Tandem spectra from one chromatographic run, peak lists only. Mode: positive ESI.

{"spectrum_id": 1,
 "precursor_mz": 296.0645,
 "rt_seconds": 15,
 "Mz": [104.059, 104.105, 105.108, 112.118, 126.105, 160.011, 184.071, 184.091, 185.964, 200.019, 203.055, 236.993, 237.203, 296.064],
 "abundance": [42, 999, 177, 47, 41, 42, 40, 42, 52, 44, 175, 328, 42, 112]}

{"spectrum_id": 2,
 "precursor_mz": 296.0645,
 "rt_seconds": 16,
 "Mz": [104.076, 104.107, 105.112, 110.073, 115.031, 140.036, 146.997, 161.036, 166.072, 182.066, 184.076, 203.055, 207.022, 236.984],
 "abundance": [76, 999, 162, 80, 103, 78, 65, 68, 125, 83, 153, 230, 64, 181]}

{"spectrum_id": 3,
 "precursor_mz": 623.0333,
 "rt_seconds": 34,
 "Mz": [289.945, 331.954, 351.959, 393.969, 413.977, 415.972, 455.987, 457.981, 475.993, 477.990, 540.006, 541.011, 558.018, 623.031],
 "abundance": [77, 126, 94, 248, 144, 162, 216, 62, 233, 373, 999, 121, 370, 936]}

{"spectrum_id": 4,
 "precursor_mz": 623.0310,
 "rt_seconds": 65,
 "Mz": [289.941, 331.955, 351.959, 393.970, 413.973, 415.973, 455.988, 457.986, 475.992, 477.989, 540.007, 541.002, 558.018, 623.032],
 "abundance": [93, 125, 91, 218, 148, 138, 193, 67, 256, 374, 999, 107, 319, 923]}

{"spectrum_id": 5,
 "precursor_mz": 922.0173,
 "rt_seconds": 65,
 "Mz": [211.076, 301.126, 329.094, 644.020, 677.993, 922.008],
 "abundance": [60, 69, 58, 62, 59, 999]}

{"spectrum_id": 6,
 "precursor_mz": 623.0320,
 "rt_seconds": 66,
 "Mz": [289.943, 331.952, 351.962, 393.971, 413.977, 415.973, 455.988, 457.980, 475.994, 477.990, 540.006, 541.009, 558.016, 623.032],
 "abundance": [82, 118, 86, 268, 138, 134, 202, 63, 237, 408, 999, 112, 342, 995]}

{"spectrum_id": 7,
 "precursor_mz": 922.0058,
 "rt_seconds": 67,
 "Mz": [303.147, 922.008],
 "abundance": [48, 999]}

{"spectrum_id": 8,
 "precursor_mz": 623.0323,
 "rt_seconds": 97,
 "Mz": [289.943, 331.955, 351.961, 393.970, 413.975, 415.972, 455.987, 457.984, 475.995, 477.989, 540.006, 541.008, 558.017, 623.032],
 "abundance": [103, 121, 86, 246, 160, 145, 184, 72, 238, 399, 999, 136, 309, 941]}

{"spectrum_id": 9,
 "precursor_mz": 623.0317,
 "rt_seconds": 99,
 "Mz": [289.942, 331.953, 351.961, 393.972, 413.977, 415.971, 455.988, 457.980, 475.994, 477.989, 540.006, 541.010, 558.018, 623.033],
 "abundance": [78, 124, 98, 225, 167, 110, 220, 71, 243, 385, 999, 127, 364, 871]}

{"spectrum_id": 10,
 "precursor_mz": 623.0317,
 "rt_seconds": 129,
 "Mz": [289.942, 331.953, 351.958, 393.968, 413.975, 415.971, 455.990, 457.981, 475.993, 477.990, 540.007, 541.005, 558.015, 623.033],
 "abundance": [84, 134, 74, 241, 145, 142, 195, 63, 255, 438, 999, 126, 327, 984]}

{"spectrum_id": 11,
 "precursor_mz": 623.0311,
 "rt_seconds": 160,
 "Mz": [289.942, 331.954, 351.963, 393.970, 413.976, 415.974, 455.986, 457.979, 475.994, 477.990, 540.007, 541.011, 558.019, 623.032],
 "abundance": [83, 123, 98, 236, 158, 150, 205, 63, 219, 403, 999, 113, 339, 899]}

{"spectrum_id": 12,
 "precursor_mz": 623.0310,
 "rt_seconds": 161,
 "Mz": [331.950, 351.957, 393.967, 413.978, 415.971, 455.987, 457.985, 475.994, 477.988, 478.985, 540.005, 541.010, 558.017, 623.030],
 "abundance": [130, 95, 236, 159, 163, 232, 73, 249, 395, 60, 999, 111, 381, 931]}

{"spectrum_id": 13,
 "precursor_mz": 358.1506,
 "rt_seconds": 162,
 "Mz": [121.083, 136.035, 136.115, 159.068, 164.105, 164.169, 165.109, 182.081, 182.118, 183.120, 191.949, 195.092, 209.131, 257.101],
 "abundance": [68, 65, 135, 65, 999, 60, 98, 70, 580, 158, 95, 65, 66, 68]}

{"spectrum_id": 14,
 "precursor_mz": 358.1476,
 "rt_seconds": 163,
 "Mz": [122.062, 136.106, 146.099, 149.078, 164.105, 165.108, 182.116, 183.123, 194.105, 196.096, 226.154, 233.164, 247.125, 324.117],
 "abundance": [41, 65, 55, 54, 999, 132, 719, 87, 53, 39, 49, 39, 46, 42]}

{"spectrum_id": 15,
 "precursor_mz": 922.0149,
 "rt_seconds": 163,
 "Mz": [205.044, 301.070, 302.064, 303.063, 334.085, 399.139, 406.148, 439.178, 643.893, 922.016],
 "abundance": [55, 999, 86, 58, 65, 90, 81, 58, 55, 887]}

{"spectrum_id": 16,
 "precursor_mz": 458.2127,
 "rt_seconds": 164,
 "Mz": [104.109, 105.111, 110.103, 114.050, 121.094, 180.062, 182.048, 184.045, 184.077, 185.072, 208.027, 275.152, 280.902, 413.221],
 "abundance": [146, 56, 55, 65, 56, 70, 70, 237, 999, 64, 238, 79, 63, 57]}

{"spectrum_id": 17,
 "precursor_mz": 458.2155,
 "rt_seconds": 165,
 "Mz": [104.099, 121.067, 125.000, 136.083, 178.126, 182.044, 184.042, 184.073, 208.031, 276.103, 276.151, 327.081, 385.112, 458.212],
 "abundance": [159, 51, 84, 55, 52, 110, 135, 999, 189, 54, 57, 92, 54, 101]}

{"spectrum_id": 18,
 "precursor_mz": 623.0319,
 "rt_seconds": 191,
 "Mz": [289.945, 331.953, 351.959, 393.968, 413.975, 415.971, 455.988, 457.983, 475.994, 477.991, 540.005, 541.010, 558.019, 623.033],
 "abundance": [82, 111, 108, 228, 127, 144, 231, 68, 287, 382, 999, 130, 368, 980]}

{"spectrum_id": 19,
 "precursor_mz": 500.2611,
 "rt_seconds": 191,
 "Mz": [104.105, 124.999, 184.072, 185.078, 258.117, 432.218, 450.214],
 "abundance": [233, 35, 999, 113, 33, 32, 70]}

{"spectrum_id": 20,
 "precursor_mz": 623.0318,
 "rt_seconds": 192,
 "Mz": [289.944, 331.953, 351.964, 393.971, 413.976, 415.971, 455.987, 457.984, 475.995, 477.989, 540.006, 541.012, 558.016, 623.031],
 "abundance": [82, 126, 87, 275, 156, 166, 198, 63, 245, 417, 999, 143, 309, 846]}

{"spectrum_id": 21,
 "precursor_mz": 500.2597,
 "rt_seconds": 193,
 "Mz": [104.106, 124.997, 184.073, 185.074, 450.225],
 "abundance": [155, 36, 999, 57, 129]}

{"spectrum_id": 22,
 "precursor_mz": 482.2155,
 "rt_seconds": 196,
 "Mz": [104.108, 125.000, 132.081, 184.072, 248.099, 258.100],
 "abundance": [180, 103, 35, 999, 47, 32]}

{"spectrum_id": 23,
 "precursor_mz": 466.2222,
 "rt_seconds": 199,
 "Mz": [99.044, 104.104, 120.083, 135.111, 163.114, 181.128, 184.038, 184.072, 227.129, 284.158, 301.229, 303.184, 432.180, 448.131],
 "abundance": [47, 287, 41, 45, 46, 80, 100, 999, 116, 41, 40, 50, 45, 46]}

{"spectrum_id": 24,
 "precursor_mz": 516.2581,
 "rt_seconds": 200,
 "Mz": [104.106, 136.077, 177.130, 184.073, 185.088, 199.025, 229.153, 251.076, 264.051, 268.139, 319.119, 394.190, 412.204, 413.221],
 "abundance": [203, 32, 34, 999, 113, 36, 61, 32, 33, 33, 33, 63, 286, 41]}

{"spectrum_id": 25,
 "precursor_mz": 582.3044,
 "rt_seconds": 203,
 "Mz": [104.108, 125.003, 125.023, 140.078, 155.049, 184.073, 185.075, 204.075, 243.084, 327.162, 339.100, 417.161, 582.300],
 "abundance": [198, 36, 39, 32, 40, 999, 138, 32, 62, 30, 31, 32, 102]}

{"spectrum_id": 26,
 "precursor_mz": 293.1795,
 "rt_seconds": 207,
 "Mz": [104.107, 116.076, 121.058, 137.046, 138.046, 184.070, 202.105, 203.105, 206.055, 216.120, 218.075, 227.136, 258.110, 275.149],
 "abundance": [251, 73, 81, 469, 98, 999, 215, 115, 96, 140, 95, 182, 228, 115]}

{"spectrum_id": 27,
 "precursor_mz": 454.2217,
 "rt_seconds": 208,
 "Mz": [104.106, 125.000, 163.071, 174.069, 184.002, 184.073, 212.079, 245.080, 269.062, 269.095, 297.134, 394.202, 426.156, 454.226],
 "abundance": [151, 109, 55, 47, 48, 999, 55, 52, 48, 45, 55, 46, 52, 52]}

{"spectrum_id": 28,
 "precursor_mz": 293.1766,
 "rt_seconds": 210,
 "Mz": [104.071, 104.105, 105.104, 121.049, 137.045, 153.065, 184.025, 184.073, 185.078, 185.097, 202.106, 208.172, 229.133, 258.105],
 "abundance": [41, 318, 40, 41, 165, 51, 43, 999, 46, 41, 82, 45, 49, 79]}

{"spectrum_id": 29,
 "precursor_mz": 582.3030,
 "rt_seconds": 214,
 "Mz": [104.109, 139.080, 155.132, 184.071, 186.075, 232.070, 245.126, 257.105, 297.132, 352.108, 431.203, 548.272, 558.015, 564.309],
 "abundance": [237, 64, 41, 999, 42, 42, 44, 48, 47, 44, 43, 45, 58, 46]}

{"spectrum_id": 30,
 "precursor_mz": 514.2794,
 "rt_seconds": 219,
 "Mz": [104.081, 104.105, 124.999, 126.020, 184.071, 185.079, 187.080, 267.158, 450.223, 451.225],
 "abundance": [57, 142, 54, 36, 999, 74, 34, 36, 138, 32]}

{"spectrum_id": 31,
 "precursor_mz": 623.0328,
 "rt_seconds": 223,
 "Mz": [289.939, 329.955, 331.953, 351.959, 393.971, 413.976, 415.972, 455.990, 475.994, 477.993, 540.006, 541.007, 558.017, 623.032],
 "abundance": [74, 63, 111, 108, 213, 186, 163, 201, 179, 372, 999, 112, 331, 937]}

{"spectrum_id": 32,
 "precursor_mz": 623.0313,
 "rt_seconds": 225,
 "Mz": [289.940, 331.951, 351.960, 393.970, 413.977, 415.972, 455.990, 457.987, 475.995, 477.990, 540.007, 541.008, 558.016, 623.032],
 "abundance": [60, 101, 82, 186, 134, 132, 174, 57, 230, 428, 999, 122, 324, 993]}

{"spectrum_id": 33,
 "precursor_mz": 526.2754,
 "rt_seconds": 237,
 "Mz": [155.008, 173.021, 173.121, 184.068, 193.121, 229.143, 267.162, 275.198, 285.172, 293.212, 309.106, 367.250, 385.257, 429.201],
 "abundance": [139, 197, 157, 279, 246, 999, 134, 175, 152, 423, 218, 308, 134, 217]}

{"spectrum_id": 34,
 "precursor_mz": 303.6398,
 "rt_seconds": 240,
 "Mz": [104.105, 121.101, 125.000, 137.042, 184.072, 195.069, 216.981, 229.082, 231.086, 240.075, 247.083, 251.182, 256.087, 285.084],
 "abundance": [118, 75, 82, 72, 999, 100, 79, 112, 203, 76, 128, 74, 77, 111]}

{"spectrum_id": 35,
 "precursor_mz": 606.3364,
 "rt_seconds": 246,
 "Mz": [104.106, 146.974, 184.037, 184.073, 185.067, 367.251, 421.218, 423.270, 424.240, 424.279, 547.256, 548.269, 604.320, 606.331],
 "abundance": [241, 124, 61, 999, 71, 69, 102, 534, 86, 80, 305, 115, 66, 60]}

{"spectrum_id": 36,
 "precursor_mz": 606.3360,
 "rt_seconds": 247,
 "Mz": [104.106, 146.977, 184.072, 185.071, 367.235, 421.223, 423.272, 424.280, 545.256, 547.258, 548.268, 549.283, 604.311, 606.344],
 "abundance": [229, 37, 999, 53, 39, 76, 338, 65, 45, 340, 132, 34, 67, 50]}

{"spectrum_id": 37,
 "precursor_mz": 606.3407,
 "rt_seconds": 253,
 "Mz": [104.106, 125.001, 146.988, 184.074, 185.077, 281.140, 421.246, 422.236, 423.192, 423.266, 545.249, 547.261, 548.268, 606.337],
 "abundance": [200, 78, 57, 999, 57, 51, 48, 41, 37, 273, 46, 558, 168, 154]}

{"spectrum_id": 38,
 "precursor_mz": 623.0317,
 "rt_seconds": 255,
 "Mz": [289.945, 331.954, 351.960, 393.970, 413.977, 415.973, 455.988, 457.984, 475.995, 477.989, 540.006, 541.009, 558.018, 623.032],
 "abundance": [91, 119, 91, 275, 158, 134, 209, 75, 225, 413, 999, 145, 345, 931]}

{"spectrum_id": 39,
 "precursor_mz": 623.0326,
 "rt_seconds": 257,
 "Mz": [289.944, 331.955, 351.960, 393.970, 413.977, 415.974, 455.989, 457.981, 475.992, 477.989, 540.006, 541.007, 558.017, 623.031],
 "abundance": [71, 121, 97, 213, 144, 147, 207, 77, 236, 392, 999, 117, 365, 959]}

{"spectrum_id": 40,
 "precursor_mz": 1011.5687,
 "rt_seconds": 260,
 "Mz": [208.067, 337.248, 462.264, 463.271, 464.270, 478.262, 479.267, 480.274, 481.279, 496.272, 498.282, 499.288, 516.295, 518.257],
 "abundance": [73, 90, 561, 155, 85, 264, 87, 999, 312, 235, 272, 80, 158, 117]}

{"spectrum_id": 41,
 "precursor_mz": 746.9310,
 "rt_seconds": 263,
 "Mz": [126.022, 337.250, 355.264, 356.268, 462.265, 463.270, 480.277, 481.281, 482.277, 498.288, 499.291],
 "abundance": [187, 79, 95, 42, 110, 41, 999, 287, 98, 222, 80]}

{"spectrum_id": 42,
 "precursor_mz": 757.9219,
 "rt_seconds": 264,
 "Mz": [126.022, 148.005, 184.074, 337.241, 462.264, 463.271, 480.214, 480.275, 481.283, 482.280, 498.285, 499.299, 520.270, 521.273],
 "abundance": [137, 172, 139, 111, 232, 95, 102, 968, 250, 100, 423, 113, 999, 319]}

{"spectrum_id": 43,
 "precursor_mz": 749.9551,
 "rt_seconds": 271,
 "Mz": [339.267, 464.281, 465.284, 466.283, 482.293, 483.297],
 "abundance": [39, 999, 313, 90, 114, 42]}

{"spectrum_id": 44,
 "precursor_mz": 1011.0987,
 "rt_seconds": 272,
 "Mz": [464.282, 465.285, 466.281, 482.294, 483.297, 484.298, 500.305, 501.309, 504.273, 522.285, 523.289, 524.290, 999.617, 1000.607],
 "abundance": [850, 225, 82, 331, 118, 48, 148, 43, 111, 999, 284, 99, 84, 59]}

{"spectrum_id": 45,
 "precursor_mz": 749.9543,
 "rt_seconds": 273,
 "Mz": [339.268, 464.281, 465.284, 466.283, 482.293, 483.296],
 "abundance": [42, 999, 283, 83, 121, 33]}

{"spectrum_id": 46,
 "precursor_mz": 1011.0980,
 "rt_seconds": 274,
 "Mz": [464.280, 465.284, 466.287, 482.292, 483.296, 500.304, 501.305, 504.275, 505.278, 522.284, 523.289, 524.285, 999.608, 1000.599],
 "abundance": [999, 273, 76, 365, 109, 162, 47, 82, 40, 985, 306, 103, 71, 53]}

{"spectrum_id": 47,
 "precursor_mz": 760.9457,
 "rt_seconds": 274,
 "Mz": [148.000, 339.270, 464.282, 465.284, 466.277, 482.292, 486.265, 487.268, 504.273, 505.275, 506.273, 522.285, 523.289, 524.285],
 "abundance": [38, 40, 999, 255, 94, 130, 215, 57, 247, 73, 35, 611, 176, 60]}

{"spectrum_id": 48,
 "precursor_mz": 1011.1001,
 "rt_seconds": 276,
 "Mz": [464.281, 465.285, 466.279, 482.292, 483.294, 484.296, 486.260, 500.302, 504.278, 522.284, 523.287, 524.287, 999.605, 1000.608],
 "abundance": [998, 304, 91, 421, 142, 42, 37, 156, 96, 999, 278, 91, 93, 47]}

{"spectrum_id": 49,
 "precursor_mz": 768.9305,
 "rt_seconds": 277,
 "Mz": [184.072, 201.161, 339.268, 417.338, 464.281, 465.284, 466.287, 482.283, 486.262, 502.228, 504.272, 520.246, 522.283, 523.284],
 "abundance": [47, 38, 57, 36, 999, 311, 91, 72, 65, 61, 103, 33, 213, 53]}

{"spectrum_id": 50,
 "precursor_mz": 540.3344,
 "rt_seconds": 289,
 "Mz": [126.020, 145.100, 159.113, 161.129, 184.075, 185.077, 185.133, 201.162, 236.053, 283.241, 504.316, 520.233, 522.331, 538.258],
 "abundance": [519, 254, 302, 228, 999, 233, 378, 498, 301, 284, 471, 290, 215, 905]}

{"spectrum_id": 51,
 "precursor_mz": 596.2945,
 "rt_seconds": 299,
 "Mz": [162.021, 184.071, 256.014, 367.246, 554.264, 558.280, 560.262, 561.270, 578.273, 579.272, 579.305, 594.252, 594.290, 596.293],
 "abundance": [56, 296, 171, 79, 41, 73, 63, 47, 214, 42, 72, 133, 204, 999]}

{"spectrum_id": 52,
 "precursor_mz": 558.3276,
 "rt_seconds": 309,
 "Mz": [104.110, 126.023, 146.979, 184.074, 213.160, 236.058, 283.244, 375.246, 499.243, 500.254, 501.249, 504.311, 522.324, 556.268],
 "abundance": [92, 96, 114, 126, 73, 96, 83, 240, 474, 96, 84, 132, 174, 999]}

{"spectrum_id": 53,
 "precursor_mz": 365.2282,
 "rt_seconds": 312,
 "Mz": [104.109, 133.105, 147.078, 155.085, 157.101, 163.119, 184.073, 201.122, 217.141, 247.093, 265.139, 315.195, 363.202, 365.229],
 "abundance": [62, 67, 74, 80, 88, 62, 177, 86, 74, 67, 130, 83, 68, 999]}

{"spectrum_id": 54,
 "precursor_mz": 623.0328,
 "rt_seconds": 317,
 "Mz": [289.942, 331.954, 351.960, 393.968, 413.977, 415.971, 455.988, 457.982, 475.993, 477.990, 540.006, 541.009, 558.016, 623.033],
 "abundance": [58, 124, 74, 188, 128, 132, 194, 67, 204, 426, 999, 104, 315, 960]}

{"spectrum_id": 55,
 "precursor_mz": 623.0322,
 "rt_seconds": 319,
 "Mz": [289.944, 331.954, 351.959, 393.970, 413.979, 415.972, 455.987, 457.982, 475.994, 477.991, 540.007, 541.009, 558.018, 623.032],
 "abundance": [80, 122, 90, 202, 139, 142, 168, 62, 218, 358, 992, 97, 327, 999]}

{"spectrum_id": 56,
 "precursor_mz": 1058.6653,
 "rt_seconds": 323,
 "Mz": [441.334, 459.341, 504.314, 505.319, 506.328, 507.331, 508.332, 524.341, 538.350, 539.309],
 "abundance": [42, 38, 119, 37, 999, 320, 90, 92, 47, 33]}

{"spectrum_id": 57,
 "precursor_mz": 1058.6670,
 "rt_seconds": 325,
 "Mz": [441.331, 459.345, 504.314, 505.316, 506.329, 507.332, 508.328, 524.339, 525.341, 538.352, 539.306],
 "abundance": [68, 60, 159, 62, 999, 353, 96, 89, 34, 38, 34]}

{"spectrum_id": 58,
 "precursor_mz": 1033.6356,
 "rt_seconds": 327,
 "Mz": [184.074, 365.314, 366.322, 383.327, 384.334, 401.333, 463.287, 464.289, 481.300, 482.305, 494.328, 516.302, 517.318, 518.330],
 "abundance": [333, 165, 88, 524, 242, 273, 633, 342, 999, 238, 149, 113, 99, 119]}

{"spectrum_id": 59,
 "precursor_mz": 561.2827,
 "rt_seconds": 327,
 "Mz": [142.938, 148.003, 160.948, 184.074, 185.070, 441.334, 506.335, 526.298, 527.291, 528.309, 529.317, 544.283, 546.324, 561.283],
 "abundance": [454, 999, 82, 350, 53, 113, 107, 215, 80, 733, 94, 63, 79, 540]}

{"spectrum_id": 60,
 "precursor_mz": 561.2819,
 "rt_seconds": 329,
 "Mz": [104.106, 142.939, 148.003, 184.072, 441.332, 442.330, 506.326, 526.298, 527.291, 528.259, 528.312, 544.298, 546.311, 561.287],
 "abundance": [69, 894, 999, 655, 146, 69, 114, 215, 99, 210, 729, 72, 80, 545]}

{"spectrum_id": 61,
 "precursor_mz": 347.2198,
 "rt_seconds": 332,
 "Mz": [107.088, 124.999, 133.104, 145.098, 147.117, 161.131, 168.055, 184.073, 210.151, 217.162, 228.158, 255.212, 256.206, 347.217],
 "abundance": [114, 129, 67, 124, 101, 56, 57, 999, 68, 59, 125, 385, 151, 130]}

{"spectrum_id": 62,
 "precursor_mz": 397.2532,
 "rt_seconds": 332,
 "Mz": [125.002, 131.084, 133.098, 184.026, 184.071, 185.076, 209.120, 241.187, 271.204, 283.151, 301.220, 379.246, 395.269, 397.252],
 "abundance": [103, 80, 72, 78, 999, 97, 84, 78, 98, 108, 84, 158, 373, 703]}

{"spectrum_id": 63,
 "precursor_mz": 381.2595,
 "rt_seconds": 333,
 "Mz": [114.067, 125.001, 145.102, 159.112, 184.071, 199.145, 213.166, 215.174, 255.203, 266.153, 342.203, 365.319, 379.213, 381.259],
 "abundance": [98, 49, 20, 30, 453, 35, 21, 29, 29, 22, 28, 99, 24, 999]}

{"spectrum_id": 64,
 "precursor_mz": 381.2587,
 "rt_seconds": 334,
 "Mz": [109.101, 124.996, 135.086, 159.121, 184.074, 185.080, 209.118, 215.185, 268.141, 282.229, 351.247, 365.305, 379.248, 381.259],
 "abundance": [13, 12, 12, 32, 194, 15, 16, 16, 17, 13, 13, 22, 13, 999]}

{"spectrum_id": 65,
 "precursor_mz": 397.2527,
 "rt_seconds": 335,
 "Mz": [109.100, 125.000, 149.084, 152.078, 173.138, 184.074, 185.076, 262.162, 271.208, 294.182, 347.220, 379.241, 395.233, 397.248],
 "abundance": [62, 167, 51, 56, 58, 999, 64, 85, 63, 116, 69, 101, 139, 242]}

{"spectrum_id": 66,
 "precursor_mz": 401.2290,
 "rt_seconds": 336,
 "Mz": [104.102, 109.098, 125.002, 147.113, 159.115, 161.129, 175.152, 184.073, 185.060, 211.158, 301.141, 327.180, 399.255, 401.226],
 "abundance": [74, 79, 126, 77, 65, 70, 60, 999, 76, 58, 71, 60, 58, 266]}

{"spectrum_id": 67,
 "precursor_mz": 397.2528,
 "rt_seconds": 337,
 "Mz": [104.109, 114.061, 124.997, 184.073, 185.072, 188.105, 234.154, 262.157, 263.156, 294.181, 295.184, 336.185, 395.243, 397.255],
 "abundance": [37, 43, 84, 999, 58, 41, 41, 117, 54, 105, 38, 50, 42, 56]}

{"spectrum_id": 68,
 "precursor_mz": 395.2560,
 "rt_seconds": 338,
 "Mz": [114.062, 124.995, 184.074, 185.075, 234.157, 262.151, 263.158, 294.184, 336.197],
 "abundance": [40, 38, 999, 49, 32, 108, 32, 39, 39]}

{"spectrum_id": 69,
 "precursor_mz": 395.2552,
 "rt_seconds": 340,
 "Mz": [124.994, 137.045, 184.074, 185.077, 187.109, 262.158, 276.170, 280.170, 393.229, 393.258],
 "abundance": [47, 58, 999, 65, 33, 47, 41, 45, 51, 38]}

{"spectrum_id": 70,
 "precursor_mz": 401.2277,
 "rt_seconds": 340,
 "Mz": [114.067, 124.983, 124.999, 145.104, 157.097, 159.119, 173.134, 183.118, 184.073, 185.077, 251.182, 253.195, 381.316, 401.232],
 "abundance": [157, 51, 49, 68, 49, 50, 70, 49, 999, 49, 62, 61, 54, 145]}

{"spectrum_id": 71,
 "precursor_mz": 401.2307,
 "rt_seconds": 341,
 "Mz": [114.064, 116.056, 124.999, 145.101, 147.109, 159.119, 184.072, 185.077, 188.100, 276.171, 280.197, 350.192, 367.297, 401.228],
 "abundance": [109, 38, 124, 32, 43, 32, 999, 67, 77, 69, 31, 62, 36, 126]}

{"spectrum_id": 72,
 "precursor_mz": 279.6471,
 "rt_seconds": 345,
 "Mz": [104.107, 131.003, 149.013, 167.024, 167.086, 184.073, 210.969, 216.977, 224.103, 228.975, 233.125, 240.084, 240.107, 254.998],
 "abundance": [403, 102, 177, 108, 86, 999, 95, 266, 92, 415, 127, 79, 142, 80]}

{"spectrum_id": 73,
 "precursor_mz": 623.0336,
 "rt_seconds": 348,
 "Mz": [184.072, 331.953, 351.958, 393.972, 413.973, 415.965, 455.984, 457.983, 475.996, 477.989, 540.007, 541.010, 558.019, 623.033],
 "abundance": [282, 191, 98, 312, 191, 128, 218, 90, 224, 524, 999, 130, 393, 880]}

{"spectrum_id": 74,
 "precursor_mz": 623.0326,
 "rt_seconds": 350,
 "Mz": [184.073, 289.946, 331.954, 393.970, 413.977, 415.971, 455.987, 457.992, 475.992, 477.990, 540.005, 541.010, 558.015, 623.031],
 "abundance": [227, 87, 127, 221, 169, 134, 190, 94, 246, 391, 999, 110, 297, 870]}

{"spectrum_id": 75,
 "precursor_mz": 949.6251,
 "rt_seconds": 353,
 "Mz": [104.106, 184.072, 478.328, 496.337, 497.340, 498.349, 518.318],
 "abundance": [144, 371, 70, 999, 262, 35, 32]}

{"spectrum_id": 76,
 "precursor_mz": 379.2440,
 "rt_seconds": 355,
 "Mz": [109.093, 125.001, 184.073, 193.114, 209.116, 210.115, 210.153, 237.141, 263.119, 278.152, 279.121, 279.153, 280.157, 379.242],
 "abundance": [28, 68, 219, 26, 93, 24, 34, 27, 25, 34, 27, 168, 31, 999]}

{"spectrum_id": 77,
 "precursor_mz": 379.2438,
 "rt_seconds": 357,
 "Mz": [125.002, 166.060, 184.072, 192.093, 193.128, 209.115, 210.151, 237.160, 263.124, 279.121, 279.153, 280.161, 308.181, 379.241],
 "abundance": [28, 23, 362, 41, 30, 137, 23, 60, 36, 76, 219, 38, 23, 999]}

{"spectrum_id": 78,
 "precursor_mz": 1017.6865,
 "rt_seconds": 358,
 "Mz": [104.107, 184.073, 185.077, 459.243, 496.337, 497.341, 518.321, 519.327, 522.354, 523.361, 544.333, 1017.687],
 "abundance": [110, 999, 69, 51, 490, 130, 205, 54, 332, 110, 30, 52]}

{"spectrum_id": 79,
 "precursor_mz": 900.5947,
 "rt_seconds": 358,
 "Mz": [104.105, 146.982, 184.072, 339.295, 340.291, 459.250, 485.262, 486.263, 518.325, 519.333, 544.335, 545.338, 546.349, 716.494],
 "abundance": [39, 332, 328, 179, 73, 48, 700, 229, 125, 67, 999, 335, 75, 40]}

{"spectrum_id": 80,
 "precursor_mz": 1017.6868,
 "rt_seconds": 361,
 "Mz": [104.106, 184.073, 478.328, 496.338, 497.341, 498.344, 504.344, 522.354, 523.357, 524.363, 1017.688],
 "abundance": [205, 455, 44, 829, 210, 39, 52, 999, 251, 51, 115]}

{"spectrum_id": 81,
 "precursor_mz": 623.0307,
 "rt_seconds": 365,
 "Mz": [184.073, 185.076, 331.952, 351.960, 393.966, 413.979, 415.970, 455.990, 475.988, 477.988, 540.008, 541.012, 558.018, 623.031],
 "abundance": [999, 60, 60, 47, 136, 102, 88, 112, 109, 241, 540, 61, 186, 526]}

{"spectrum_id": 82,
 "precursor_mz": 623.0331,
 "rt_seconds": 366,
 "Mz": [184.073, 289.944, 331.954, 351.960, 393.969, 413.979, 415.974, 455.988, 475.994, 477.988, 540.007, 541.011, 558.016, 623.033],
 "abundance": [999, 79, 143, 89, 177, 158, 126, 164, 243, 327, 801, 106, 263, 716]}

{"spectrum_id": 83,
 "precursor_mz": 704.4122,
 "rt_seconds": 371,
 "Mz": [104.104, 184.072, 185.075, 313.264, 349.164, 349.236, 379.245, 381.261, 519.357, 521.344, 522.345, 645.335, 646.324, 704.417],
 "abundance": [39, 999, 39, 41, 32, 191, 36, 63, 34, 381, 138, 185, 56, 60]}

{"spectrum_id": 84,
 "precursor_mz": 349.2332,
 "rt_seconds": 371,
 "Mz": [148.083, 179.127, 181.105, 184.072, 209.107, 244.965, 346.188, 347.252, 349.234],
 "abundance": [29, 29, 28, 59, 103, 28, 27, 40, 999]}

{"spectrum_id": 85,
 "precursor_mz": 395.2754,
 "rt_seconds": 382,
 "Mz": [121.063, 123.074, 124.995, 128.138, 131.080, 164.120, 183.116, 184.074, 213.159, 217.156, 243.048, 264.272, 332.235, 365.242],
 "abundance": [80, 49, 122, 52, 44, 48, 44, 999, 49, 48, 87, 65, 53, 59]}

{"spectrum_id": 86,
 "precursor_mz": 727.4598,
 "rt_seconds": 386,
 "Mz": [184.072, 185.075, 727.460],
 "abundance": [170, 14, 999]}

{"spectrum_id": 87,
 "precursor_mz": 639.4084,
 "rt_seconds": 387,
 "Mz": [184.073, 185.076, 553.297, 639.406],
 "abundance": [185, 11, 6, 999]}

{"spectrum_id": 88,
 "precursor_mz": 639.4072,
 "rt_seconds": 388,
 "Mz": [184.073, 185.075, 608.393, 639.406],
 "abundance": [576, 31, 20, 999]}

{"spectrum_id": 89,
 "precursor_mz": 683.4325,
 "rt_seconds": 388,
 "Mz": [184.073, 185.075, 503.352, 683.433],
 "abundance": [268, 16, 9, 999]}

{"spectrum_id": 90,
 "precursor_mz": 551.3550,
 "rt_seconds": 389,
 "Mz": [104.106, 124.999, 171.064, 184.072, 185.076, 199.092, 367.323, 425.197, 461.269, 465.245, 532.376, 551.352],
 "abundance": [28, 9, 10, 196, 14, 9, 7, 8, 6, 6, 6, 999]}

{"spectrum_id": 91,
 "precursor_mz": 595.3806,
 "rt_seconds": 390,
 "Mz": [115.037, 123.119, 184.071, 185.078, 186.147, 189.075, 243.125, 267.267, 341.302, 455.331, 456.341, 509.283, 595.380],
 "abundance": [7, 5, 122, 9, 11, 15, 5, 9, 21, 48, 11, 7, 999]}

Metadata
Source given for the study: animalia
MS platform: maXis
Preparation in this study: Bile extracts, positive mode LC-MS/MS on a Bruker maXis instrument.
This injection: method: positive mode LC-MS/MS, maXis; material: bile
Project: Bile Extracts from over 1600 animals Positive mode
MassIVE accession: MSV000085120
